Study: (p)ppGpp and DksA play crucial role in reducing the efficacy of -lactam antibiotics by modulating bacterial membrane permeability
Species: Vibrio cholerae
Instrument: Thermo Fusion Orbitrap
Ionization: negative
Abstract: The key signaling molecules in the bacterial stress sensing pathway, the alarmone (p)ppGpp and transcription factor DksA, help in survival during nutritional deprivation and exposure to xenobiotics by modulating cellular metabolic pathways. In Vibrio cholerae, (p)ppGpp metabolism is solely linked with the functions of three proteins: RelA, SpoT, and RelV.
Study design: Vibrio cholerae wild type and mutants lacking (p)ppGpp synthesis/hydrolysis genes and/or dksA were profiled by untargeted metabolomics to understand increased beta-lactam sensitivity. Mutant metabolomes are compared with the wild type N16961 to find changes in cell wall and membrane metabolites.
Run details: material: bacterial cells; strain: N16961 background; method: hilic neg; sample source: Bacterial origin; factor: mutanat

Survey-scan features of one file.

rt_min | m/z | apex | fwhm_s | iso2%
2.12 | 130.8891 | 2.0e4 | 12 | -
2.12 | 128.8920 | 1.7e4 | 37 | -
2.12 | 100.0038 | 1.2e4 | 14 | -
2.12 | 112.0402 | 1.0e4 | 12 | -
2.15 | 229.1558 | 3.9e4 | 9 | -
2.15 | 186.8284 | 3.3e4 | 11 | -
2.15 | 190.0179 | 3.2e4 | 12 | -
2.15 | 222.9681 | 3.1e4 | 14 | -
2.15 | 194.9059 | 3.0e4 | 5 | -
2.15 | 166.8352 | 2.9e4 | 9 | -
2.15 | 115.9205 | 2.4e4 | 16 | -
2.15 | 736.4099 | 2.1e4 | 21 | -
2.15 | 241.1195 | 2.0e4 | 9 | -
2.15 | 132.8677 | 1.9e4 | 46 | -
2.15 | 762.4253 | 1.7e4 | 16 | -
2.15 | 329.1527 | 1.7e4 | 28 | -
2.15 | 177.0402 | 1.6e4 | 14 | -
2.15 | 293.0549 | 1.4e4 | 11 | -
2.15 | 202.9605 | 1.2e4 | 11 | -
2.15 | 168.8319 | 1.2e4 | 12 | -
2.15 | 221.9706 | 1.1e4 | 11 | -
2.15 | 134.8647 | 1.0e4 | 51 | -
2.15 | 285.0730 | 1.0e4 | 7 | -
2.15 | 161.8423 | 1.0e4 | 20 | -
2.15 | 82.9540 | 9.0e3 | 9 | -
2.15 | 661.4649 | 8.3e3 | 12 | -
2.15 | 215.1289 | 8.1e3 | 9 | -
2.15 | 199.1340 | 7.5e3 | 16 | -
2.15 | 219.0511 | 7.4e3 | 11 | -
2.18 | 482.5594 | 4.5e4 | 27 | -
2.18 | 336.6915 | 4.0e4 | 27 | -
2.18 | 242.7903 | 3.4e4 | 39 | -
2.18 | 227.1038 | 3.1e4 | 27 | -
2.18 | 392.6528 | 3.1e4 | 25 | -
2.18 | 410.6241 | 3.0e4 | 14 | -
2.18 | 390.6555 | 2.7e4 | 25 | -
2.18 | 556.4920 | 2.6e4 | 25 | -
2.18 | 404.6325 | 2.6e4 | 23 | -
2.18 | 240.7933 | 2.5e4 | 39 | -
2.18 | 262.7590 | 2.1e4 | 14 | -
2.18 | 320.7175 | 2.0e4 | 37 | -
2.18 | 96.9219 | 1.9e4 | 27 | -
2.18 | 558.4893 | 1.9e4 | 25 | -
2.18 | 554.4948 | 1.8e4 | 32 | -
2.18 | 542.5152 | 1.8e4 | 20 | -
2.18 | 168.8575 | 1.6e4 | 9 | -
2.18 | 166.8605 | 1.5e4 | 39 | -
2.18 | 300.7490 | 1.5e4 | 27 | -
2.18 | 632.4219 | 1.4e4 | 32 | -
2.18 | 486.5542 | 1.3e4 | 12 | -
2.18 | 388.6583 | 1.2e4 | 32 | -
2.18 | 634.4196 | 1.0e4 | 32 | -
2.18 | 560.4867 | 9.9e3 | 27 | -
2.18 | 160.8436 | 9.7e3 | 41 | -
2.18 | 338.6889 | 9.6e3 | 30 | -
2.18 | 704.3574 | 9.6e3 | 34 | -
2.18 | 136.8928 | 9.6e3 | 23 | -
2.18 | 155.9110 | 9.2e3 | 11 | -
2.18 | 302.7461 | 9.1e3 | 39 | -
2.18 | 199.0725 | 9.1e3 | 7 | -
2.18 | 708.3517 | 8.9e3 | 14 | -
2.18 | 122.0326 | 8.8e3 | 66 | -
2.18 | 141.0920 | 8.3e3 | 206 | -
2.18 | 292.0708 | 8.1e3 | 16 | -
2.18 | 159.1025 | 7.2e3 | 28 | -
2.18 | 699.4798 | 7.1e3 | 11 | -
2.18 | 271.1665 | 7.0e3 | 32 | -
2.18 | 113.0606 | 6.7e3 | 53 | -
2.18 | 159.8450 | 6.5e3 | 7 | -
2.18 | 163.8394 | 5.9e3 | 30 | -
2.18 | 186.0771 | 5.9e3 | 14 | -
2.18 | 232.1192 | 5.9e3 | 16 | -
2.18 | 810.3423 | 5.7e3 | 7 | -
2.18 | 331.1499 | 4.9e3 | 7 | -
2.21 | 600.3901 | 4.5e4 | 11 | 31
2.21 | 480.5622 | 4.3e4 | 18 | -
2.21 | 98.0246 | 3.4e4 | 60 | -
2.21 | 220.0018 | 3.3e4 | 9 | -
2.21 | 314.7260 | 3.3e4 | 35 | -
2.21 | 484.5568 | 3.3e4 | 14 | -
2.21 | 119.9468 | 3.3e4 | 41 | -
2.21 | 466.5853 | 2.8e4 | 27 | -
2.21 | 325.0887 | 2.2e4 | 11 | -
2.21 | 464.5880 | 2.0e4 | 28 | -
2.21 | 540.5180 | 2.0e4 | 30 | -
2.21 | 141.0191 | 1.9e4 | 11 | -
2.21 | 468.5826 | 1.9e4 | 14 | -
2.21 | 244.7875 | 1.8e4 | 18 | -
2.21 | 394.6501 | 1.7e4 | 16 | -
2.21 | 424.2473 | 1.7e4 | 12 | -
2.21 | 538.5206 | 1.6e4 | 20 | -
2.21 | 478.5650 | 1.5e4 | 25 | -
2.21 | 123.0214 | 1.4e4 | 11 | -
2.21 | 204.0278 | 1.3e4 | 7 | -
2.21 | 706.3547 | 1.3e4 | 27 | -
2.21 | 688.3835 | 1.3e4 | 37 | -
2.21 | 690.3808 | 1.3e4 | 39 | -
2.21 | 131.0712 | 1.2e4 | 18 | -
2.21 | 128.9990 | 1.2e4 | 11 | -
2.21 | 630.4248 | 1.2e4 | 35 | -
2.21 | 221.9501 | 1.2e4 | 7 | -
2.21 | 240.9241 | 1.1e4 | 7 | -
2.21 | 616.4481 | 1.1e4 | 39 | -
2.21 | 322.1145 | 1.0e4 | 12 | -
2.21 | 628.4277 | 1.0e4 | 35 | -
2.21 | 450.6114 | 9.7e3 | 7 | -
2.21 | 130.9961 | 9.7e3 | 9 | -
2.21 | 412.6215 | 9.1e3 | 25 | -
2.21 | 487.6642 | 8.3e3 | 23 | -
2.21 | 544.5127 | 8.0e3 | 37 | -
2.21 | 462.5910 | 7.5e3 | 23 | -
2.21 | 612.4538 | 7.1e3 | 35 | -
2.21 | 157.9081 | 6.6e3 | 16 | -
2.21 | 742.5398 | 6.4e3 | 11 | -
2.21 | 83.0136 | 5.6e3 | 12 | -
2.21 | 110.0246 | 5.0e3 | 39 | -
2.21 | 132.9542 | 4.5e3 | 9 | -
2.21 | 172.0979 | 4.4e3 | 12 | -
2.24 | 153.8685 | 3.6e4 | 16 | -
2.24 | 80.9650 | 2.9e4 | 9 | -
2.24 | 205.9861 | 2.7e4 | 9 | -
2.24 | 179.9833 | 2.4e4 | 9 | -
2.24 | 197.9543 | 2.3e4 | 9 | -
2.24 | 112.9879 | 1.8e4 | 62 | -
2.24 | 78.0347 | 1.7e4 | 9 | -
2.24 | 282.8664 | 1.6e4 | 7 | -
2.24 | 117.9285 | 1.5e4 | 43 | -
2.24 | 284.8634 | 1.5e4 | 7 | -
2.24 | 387.0909 | 1.5e4 | 12 | -
2.24 | 614.4508 | 1.4e4 | 32 | -
2.24 | 201.8021 | 1.2e4 | 25 | -
2.24 | 190.0121 | 9.7e3 | 9 | -
2.24 | 390.2168 | 9.0e3 | 12 | -
2.24 | 145.0869 | 7.9e3 | 55 | -
2.24 | 214.0488 | 7.6e3 | 18 | -
2.24 | 181.9804 | 7.6e3 | 7 | -
2.24 | 524.5442 | 7.1e3 | 34 | -
2.24 | 674.4066 | 6.5e3 | 37 | -
2.24 | 522.5472 | 6.0e3 | 11 | -
2.24 | 148.0628 | 5.8e3 | 14 | -
2.24 | 238.0489 | 4.9e3 | 18 | -
2.24 | 600.4739 | 4.6e3 | 9 | -
2.24 | 163.0763 | 4.6e3 | 11 | -
2.27 | 151.0611 | 3.9e4 | 20 | -
2.27 | 110.9756 | 3.8e4 | 9 | -
2.27 | 121.9439 | 1.1e4 | 39 | -
2.27 | 200.0234 | 9.9e3 | 7 | -
2.27 | 184.0381 | 9.8e3 | 18 | -
2.27 | 509.9342 | 9.5e3 | 34 | -
2.27 | 692.3780 | 9.0e3 | 18 | -
2.27 | 184.9083 | 8.8e3 | 7 | -
2.27 | 154.8976 | 7.5e3 | 7 | -
2.27 | 344.0988 | 7.3e3 | 7 | -
2.27 | 206.9832 | 6.8e3 | 12 | -
2.27 | 187.8610 | 6.6e3 | 9 | -
2.27 | 361.7134 | 6.3e3 | 35 | -
2.27 | 672.4097 | 6.0e3 | 16 | -
2.27 | 374.6816 | 5.7e3 | 30 | -
2.27 | 150.9802 | 5.6e3 | 12 | -
2.27 | 164.0352 | 5.4e3 | 11 | -
2.30 | 155.8655 | 2.3e4 | 16 | -
2.30 | 158.8466 | 1.5e4 | 41 | -
2.30 | 170.0238 | 1.3e4 | 21 | -
2.30 | 436.0016 | 1.2e4 | 35 | -
2.30 | 148.0613 | 1.0e4 | 21 | -
2.30 | 219.8455 | 9.3e3 | 34 | -
2.30 | 232.0827 | 7.9e3 | 16 | -
2.30 | 201.1133 | 7.6e3 | 32 | -
2.30 | 988.1082 | 6.6e3 | 37 | -
2.30 | 169.0869 | 5.2e3 | 18 | -
2.33 | 171.0429 | 1.7e4 | 19 | -
2.33 | 220.9803 | 1.4e4 | 9 | -
2.33 | 173.0399 | 7.1e3 | 16 | -
2.33 | 583.8670 | 6.4e3 | 34 | -
2.33 | 266.7961 | 6.3e3 | 12 | -
2.33 | 236.9714 | 5.7e3 | 21 | -
2.36 | 218.9833 | 4.2e4 | 11 | -
2.36 | 243.0278 | 2.0e4 | 11 | -
2.36 | 229.0121 | 1.7e4 | 12 | -
2.36 | 181.0273 | 1.4e4 | 9 | -
2.36 | 254.9353 | 1.4e4 | 7 | -
2.36 | 203.0093 | 1.4e4 | 7 | -
2.36 | 99.0450 | 1.3e4 | 16 | -
2.36 | 83.0500 | 9.0e3 | 7 | -
2.36 | 192.9586 | 7.3e3 | 27 | -
2.36 | 123.9019 | 5.9e3 | 12 | -
2.36 | 254.9681 | 5.5e3 | 16 | -
2.36 | 102.0640 | 5.2e3 | 9 | -
2.38 | 284.8937 | 3.9e4 | 25 | -
2.38 | 320.8704 | 3.4e4 | 25 | -
2.38 | 189.0339 | 2.8e4 | 12 | -
2.38 | 399.0796 | 2.6e4 | 7 | -
2.38 | 304.8964 | 2.3e4 | 25 | -
2.38 | 233.0084 | 1.4e4 | 27 | -
2.38 | 228.9425 | 1.3e4 | 7 | -
2.38 | 212.9685 | 1.2e4 | 7 | -
2.38 | 239.9875 | 1.2e4 | 11 | -
2.38 | 286.8912 | 8.2e3 | 25 | -
2.38 | 306.8936 | 8.1e3 | 23 | -
2.38 | 127.0147 | 7.4e3 | 21 | -
